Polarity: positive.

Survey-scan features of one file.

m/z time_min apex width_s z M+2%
169.980 8.06 1.5e1 4 - -
141.963 8.08 4.4e1 39 - -
145.935 8.08 1.2e1 4 - -
113.015 8.08 7.1e0 5 - -
110.022 8.08 2.7e1 54 - -
147.972 8.08 7.1e0 3 - -
139.990 8.10 2.2e1 2 - -
143.963 8.11 1.4e1 9 - -
130.009 8.11 8.1e0 5 - -
153.980 8.12 6.1e0 2 - -
186.955 8.13 4.5e1 12 - -
117.958 8.13 2.2e1 3 - -
303.861 8.13 9.1e0 3 - -
102.095 8.13 6.1e0 5 - -
115.966 8.13 2.6e1 4 - -
101.074 8.14 6.1e0 5 - -
186.952 8.16 4.4e1 9 - -
158.002 8.17 1.3e1 8 - -
137.968 8.17 6.1e0 3 - -
139.029 8.18 7.1e0 6 - -
130.019 8.19 8.1e0 6 - -
140.998 8.19 9.6e0 7 - -
275.881 8.19 9.1e0 3 - -
112.966 8.20 1.4e1 6 - -
111.524 8.21 1.4e1 11 - -
159.962 8.22 1.2e1 4 - -
137.988 8.22 6.1e0 3 - -
110.523 8.23 6.1e0 5 - -
141.964 8.24 4.7e1 9 - -
115.970 8.24 2.3e1 19 - -
110.024 8.26 2.3e1 4 - -
143.963 8.26 1.3e1 7 - -
139.992 8.27 2.0e1 12 - -
112.018 8.28 3.5e1 7 - -
159.967 8.28 1.1e1 8 - -
100.513 8.29 1.8e1 5 - -
143.958 8.29 1.1e1 4 - -
140.963 8.29 6.1e0 8 - -
156.971 8.30 1.8e1 6 - -
171.995 8.30 1.3e1 5 - -
131.967 8.33 5.5e0 5 - -
182.965 8.34 1.0e1 5 - -
100.016 8.34 9.1e0 3 - -
236.933 8.35 8.1e0 6 - -
102.101 8.35 7.1e0 9 - -
187.953 8.36 6.1e0 4 - -
102.014 8.36 5.4e0 5 - -
115.966 8.39 2.6e1 8 - -
141.963 8.40 4.8e1 4 - -
171.993 8.40 2.1e1 8 - -
102.019 8.41 1.0e1 3 - -
114.973 8.42 1.3e1 4 - -
100.513 8.43 1.8e1 11 - -
154.994 8.44 2.0e1 8 - -
126.959 8.45 7.1e0 4 - -
112.020 8.46 4.1e1 20 - -
110.525 8.50 8.1e0 2 - -
176.970 8.50 6.1e0 4 - -
158.006 8.52 1.6e1 5 - -
258.877 8.52 8.1e0 4 - -
159.964 8.53 1.3e1 4 - -
171.996 8.54 1.2e1 11 - -
141.963 8.55 4.4e1 7 - -
112.520 8.55 8.1e0 7 - -
169.979 8.56 1.8e1 4 - -
112.959 8.56 1.7e1 5 - -
271.182 8.56 8.1e0 5 - -
265.090 8.57 1.4e1 5 - -
139.025 8.57 1.1e1 5 - -
113.020 8.57 1.2e1 6 - -
140.996 8.57 7.1e0 8 - -
131.975 8.59 1.0e1 3 - -
115.968 8.61 1.8e1 6 - -
100.515 8.61 1.6e1 4 - -
129.957 8.61 7.1e0 7 - -
142.964 8.61 6.1e0 3 - -
260.883 8.61 5.1e0 5 - -
147.971 8.63 6.1e0 7 - -
110.526 8.63 5.9e0 5 - -
130.016 8.63 8.1e0 4 - -
111.986 8.64 2.3e1 4 - -
169.974 8.65 2.0e1 5 - -
143.962 8.65 1.2e1 4 - -
241.878 8.67 1.3e1 7 - -
156.966 8.67 1.3e1 4 - -
186.957 8.68 4.7e1 18 - -
142.988 8.69 7.8e0 2 - -
128.954 8.70 5.6e1 14 - -
130.972 8.70 5.0e1 6 - -
100.511 8.70 1.6e1 6 - -
139.995 8.70 1.5e1 4 - -
111.522 8.70 1.3e1 11 - -
265.094 8.71 1.3e1 5 - -
145.933 8.74 1.6e1 5 - -
112.961 8.74 1.2e1 4 - -
258.882 8.74 1.0e1 6 - -
102.133 8.75 6.0e0 3 - -
141.966 8.76 4.3e1 6 - -
110.023 8.76 2.6e1 26 - -
165.985 8.76 7.1e0 7 - -
126.959 8.77 6.0e0 3 - -
155.984 8.78 7.1e0 6 - -
130.971 8.79 5.3e1 27 - -
153.986 8.79 6.1e0 5 - -
111.984 8.80 2.2e1 5 - -
112.963 8.80 1.5e1 4 - -
117.962 8.80 1.1e1 6 - -
156.969 8.80 8.7e0 6 - -
113.019 8.81 1.0e1 10 - -
112.523 8.82 8.6e0 8 - -
199.983 8.82 6.1e0 2 - -
176.968 8.82 5.7e0 10 - -
112.019 8.83 4.1e1 15 - -
115.968 8.83 2.6e1 4 - -
230.247 8.83 1.0e1 5 - -
258.876 8.83 9.0e0 4 - -
141.963 8.85 4.6e1 15 - -
154.991 8.87 2.3e1 4 - -
100.014 8.87 8.1e0 4 - -
111.525 8.88 1.3e1 4 - -
102.030 8.88 9.1e0 4 - -
169.982 8.90 1.9e1 6 - -
137.990 8.90 6.7e0 8 - -
143.958 8.91 1.6e1 6 - -
112.019 8.92 4.7e1 5 - -
128.955 8.93 5.2e1 58 - -
165.984 8.93 7.1e0 5 - -
157.996 8.94 9.5e0 6 - -
241.875 8.95 1.8e1 6 - -
147.965 8.97 6.3e0 6 - -
112.023 8.98 3.9e1 4 - -
100.513 8.98 2.0e1 33 - -
156.981 8.98 1.7e1 6 - -
102.039 8.98 5.8e0 4 - -
111.526 8.99 1.6e1 12 - -
115.969 9.00 2.0e1 11 - -
208.942 9.04 5.8e0 7 - -
258.880 9.05 1.1e1 6 - -
105.075 9.06 4.4e1 12 - -
159.968 9.06 1.0e1 4 - -
100.019 9.06 7.1e0 5 - -
139.990 9.07 2.6e1 9 - -
112.519 9.07 9.5e0 5 - -
186.955 9.07 3.7e1 6 - -
466.184 9.07 2.1e1 5 - -
404.188 9.07 1.7e1 4 - -
115.970 9.09 2.1e1 5 - -
434.226 9.09 1.4e1 4 - -
486.064 9.09 1.3e1 4 - -
101.077 9.09 1.0e1 5 - -
475.231 9.09 9.1e0 3 - -
102.096 9.10 1.0e1 2 - -
241.880 9.11 1.2e1 4 - -
145.937 9.11 8.3e0 5 - -
121.070 9.13 2.8e1 8 - -
110.021 9.14 3.3e1 4 - -
796.262 9.14 7.8e0 4 - -
154.986 9.15 2.5e1 4 - -
288.272 9.16 8.7e0 4 - -
433.212 9.17 5.5e1 6 - -
112.020 9.18 5.2e1 19 - -
486.065 9.18 1.1e1 4 - -
111.525 9.19 1.7e1 11 - -
158.005 9.19 1.4e1 11 - -
137.986 9.20 8.1e0 6 - -
140.989 9.21 1.2e1 5 - -
112.520 9.21 1.0e1 12 - -
186.959 9.22 4.1e1 7 - -
110.023 9.22 3.1e1 8 - -
115.974 9.22 1.8e1 5 - -
474.227 9.22 1.7e1 4 - -
111.528 9.25 1.3e1 5 - -
101.077 9.27 9.1e0 5 - -
171.994 9.28 1.5e1 4 - -
113.018 9.28 9.1e0 5 - -
236.937 9.29 7.1e0 4 - -
140.992 9.29 1.1e1 5 - -
130.969 9.30 5.1e1 30 - -
112.961 9.30 1.1e1 4 - -
158.006 9.31 1.1e1 4 - -
102.096 9.32 8.1e0 4 - -
130.972 9.34 4.1e1 9 1 -
145.950 9.34 1.0e1 4 - -
139.990 9.36 2.6e1 13 - -
154.989 9.36 2.1e1 8 - -
102.032 9.36 7.3e0 4 - -
125.966 9.36 6.1e0 2 - -
169.976 9.37 1.5e1 2 - -
141.002 9.37 7.1e0 6 - -
184.984 9.39 1.7e1 7 - -
113.018 9.39 1.0e1 4 - -
141.961 9.39 4.5e1 9 - -
112.964 9.39 1.5e1 7 - -
129.959 9.40 5.1e0 4 - -
241.880 9.41 1.6e1 5 - -
236.931 9.41 9.1e0 3 - -
145.931 9.42 9.1e0 3 - -
171.994 9.43 1.3e1 11 - -
111.523 9.45 1.7e1 13 - -
157.999 9.45 9.1e0 6 - -
111.986 9.45 2.2e1 11 - -
140.991 9.45 1.3e1 5 - -
139.024 9.46 7.1e0 3 - -
213.884 9.48 6.1e0 3 - -
102.129 9.48 5.1e0 6 - -
100.014 9.49 9.1e0 5 - -
102.096 9.50 6.7e0 4 - -
127.970 9.50 5.9e0 4 - -
186.959 9.52 4.1e1 4 - -
115.973 9.52 1.8e1 5 - -
115.967 9.55 2.2e1 8 - -
165.992 9.55 7.1e0 3 - -
282.209 9.55 6.1e0 5 - -
113.018 9.56 1.3e1 5 - -
117.967 9.56 1.1e1 9 - -
110.021 9.58 2.3e1 7 - -
169.977 9.61 1.8e1 9 - -
186.958 9.63 3.7e1 5 - -
101.071 9.63 8.1e0 4 - -
139.993 9.64 2.3e1 7 - -
112.968 9.64 1.4e1 6 - -
139.024 9.64 9.1e0 4 - -
113.020 9.65 8.1e0 5 - -
1191.814 9.65 6.1e0 4 - -
943.829 9.65 6.1e0 4 - -
111.985 9.66 1.9e1 5 - -
143.964 9.67 1.8e1 7 - -
112.526 9.67 1.1e1 6 - -
100.021 9.67 6.1e0 8 - -
944.005 9.69 8.1e0 6 - -
112.959 9.70 1.7e1 3 - -
111.525 9.70 1.7e1 16 - -
130.014 9.70 7.1e0 4 - -
102.091 9.71 6.1e0 2 - -
130.973 9.72 3.8e1 3 - -
165.991 9.73 7.1e0 5 - -
1191.257 9.77 1.1e1 6 - -
944.236 9.77 8.1e0 4 - -
129.959 9.77 6.1e0 6 - -
953.810 9.77 5.1e0 6 - -
114.974 9.78 9.1e0 5 - -
145.929 9.78 8.3e0 4 - -
275.184 9.78 6.1e0 8 - -
153.983 9.78 9.1e0 5 - -
142.995 9.78 5.2e0 3 - -
117.972 9.79 9.1e0 4 - -
139.989 9.80 2.7e1 9 - -
101.013 9.80 7.1e0 4 - -
947.456 9.81 7.1e0 4 - -
171.993 9.82 9.1e0 4 - -
141.960 9.83 3.7e1 5 - -
943.818 9.83 8.3e0 6 - -
141.004 9.84 1.0e1 4 - -
112.960 9.84 7.1e0 4 - -
143.959 9.85 1.4e1 10 - -
159.970 9.85 1.2e1 4 - -
186.958 9.86 4.4e1 7 - -
112.522 9.86 1.3e1 4 - -
241.877 9.88 1.4e1 4 - -
169.978 9.89 1.4e1 9 - -
948.219 9.89 5.1e0 7 - -
113.020 9.91 1.2e1 7 - -
145.928 9.91 9.3e0 9 - -
165.990 9.92 7.1e0 5 - -
184.979 9.93 1.8e1 8 - -
154.984 9.93 1.2e1 4 - -
100.018 9.93 1.0e1 5 - -
1179.490 9.94 8.1e0 5 - -
139.026 9.94 6.1e0 11 - -
953.202 9.94 9.1e0 8 - -
110.022 9.97 3.0e1 38 - -
154.993 9.97 1.7e1 9 - -
140.991 9.97 1.4e1 3 - -
112.966 9.97 1.3e1 6 - -
943.647 9.97 9.1e0 4 - -
114.976 9.98 7.1e0 3 - -
158.003 9.99 1.7e1 5 - -
187.969 9.99 9.0e0 5 - -
117.935 10.00 6.1e0 5 - -
460.249 10.01 3.0e1 3 - -
143.965 10.01 1.5e1 7 - -
113.021 10.03 8.1e0 3 - -
143.984 10.03 7.7e0 4 - -
114.980 10.03 6.9e0 3 - -
182.976 10.04 1.6e1 5 - -
128.955 10.05 4.4e1 10 - -
111.524 10.05 2.2e1 17 - -
416.193 10.05 6.2e0 4 - -
100.513 10.06 2.6e1 26 - -
165.983 10.06 6.1e0 4 - -
128.952 10.07 3.3e1 5 - -
461.240 10.08 1.0e1 5 - -
130.012 10.09 6.1e0 6 - -
141.965 10.10 4.9e1 5 - -
124.964 10.10 5.4e0 4 - -
141.961 10.11 3.8e1 4 - -
191.172 10.11 5.4e0 4 - -
318.289 10.12 8.1e0 3 - -
112.955 10.13 8.1e0 5 - -
128.959 10.16 3.7e1 5 - -
128.954 10.16 3.9e1 4 - -
139.986 10.16 2.1e1 6 - -
172.001 10.17 7.1e0 3 - -
101.012 10.17 7.1e0 4 - -
337.220 10.18 5.2e1 4 - -
117.965 10.18 8.3e0 6 - -
112.521 10.19 1.2e1 5 - -
113.016 10.19 1.1e1 5 - -
700.296 10.20 4.6e1 6 - -
360.297 10.20 3.2e1 7 - -
112.958 10.20 8.1e0 3 - -
1032.458 10.20 7.1e0 5 - -
461.261 10.20 6.1e0 5 - -
113.968 10.21 5.6e1 43 - -
700.307 10.21 5.5e1 3 - -
694.354 10.21 5.0e1 13 1 -
346.283 10.21 2.9e1 7 - -
142.994 10.21 7.1e0 3 - -
730.232 10.22 4.7e1 5 - -
354.253 10.22 3.8e1 5 - -
261.219 10.22 2.6e1 6 - -
497.284 10.22 4.8e1 5 - -
367.629 10.22 1.7e1 3 - -
368.125 10.22 1.6e1 11 - -
415.182 10.22 1.6e1 5 - -
660.301 10.22 1.5e1 4 - -
159.959 10.22 8.1e0 4 - -
139.990 10.23 3.1e1 3 - -
695.345 10.23 1.9e1 5 - -
733.240 10.23 1.2e1 3 - -
126.966 10.23 6.1e0 8 - -
497.279 10.24 5.2e1 16 - -
261.209 10.24 2.8e1 3 - -
117.939 10.24 7.4e0 6 - -
367.129 10.25 3.9e1 14 - -
111.986 10.25 1.6e1 3 - -
660.318 10.26 1.6e1 6 - -
141.963 10.27 4.8e1 4 - -
460.231 10.27 1.2e1 4 - -
569.206 10.27 9.6e0 5 - -
241.868 10.27 8.5e0 5 - -
100.015 10.27 8.3e0 5 - -
110.521 10.27 8.1e0 3 - -
141.965 10.30 3.8e1 5 - -
154.990 10.30 2.2e1 7 - -
261.212 10.30 2.0e1 2 - -
730.234 10.31 3.7e1 4 - -
677.333 10.31 1.2e1 5 - -
113.017 10.31 1.1e1 6 - -
700.304 10.32 4.4e1 2 - -
130.970 10.32 3.2e1 2 - -
335.244 10.33 3.4e1 5 - -
477.249 10.33 2.6e1 4 - -
112.965 10.33 1.2e1 4 - -
102.095 10.33 6.1e0 14 - -
366.129 10.34 1.7e1 4 - -
154.987 10.34 1.5e1 4 - -
515.294 10.34 1.1e1 4 - -
111.989 10.35 1.8e1 6 - -
165.984 10.35 9.1e0 8 - -
261.215 10.36 2.3e1 4 - -
139.989 10.37 3.0e1 7 - -
731.238 10.38 2.3e1 7 - -
492.253 10.38 2.7e1 3 - -
143.961 10.40 1.9e1 9 - -
169.977 10.40 1.4e1 7 - -
112.520 10.40 1.3e1 2 - -
243.878 10.40 9.1e0 4 - -
141.960 10.42 3.5e1 8 - -
182.977 10.42 2.0e1 5 - -
286.608 10.42 7.3e0 5 - -
694.333 10.43 3.7e1 4 - -
100.513 10.43 2.4e1 17 - -
660.328 10.43 1.4e1 4 - -
112.525 10.43 8.1e0 3 - -
139.023 10.43 6.5e0 8 - -
112.963 10.44 1.2e1 3 - -
101.078 10.44 1.2e1 4 - -
659.322 10.46 3.6e1 7 - -
243.208 10.46 1.1e1 6 - -
309.202 10.47 9.1e0 4 - -
367.130 10.49 4.4e1 5 1 -
368.121 10.49 2.5e1 6 - -
366.129 10.49 1.9e1 10 - -
367.626 10.49 1.4e1 16 - -
229.138 10.49 9.1e0 5 - -
571.209 10.49 1.2e1 5 - -
236.940 10.49 9.9e0 3 - -
258.878 10.50 7.1e0 4 - -
368.628 10.50 6.1e0 5 - -
184.982 10.51 1.7e1 5 - -
112.967 10.51 1.5e1 7 - -
113.021 10.51 1.1e1 14 - -
130.968 10.52 2.8e1 4 - -
249.047 10.52 6.1e0 2 - -
169.976 10.53 9.1e0 7 - -
337.230 10.54 9.1e0 4 - -
159.968 10.54 8.1e0 3 - -
158.011 10.54 9.1e0 4 - -
145.959 10.54 7.1e0 4 - -
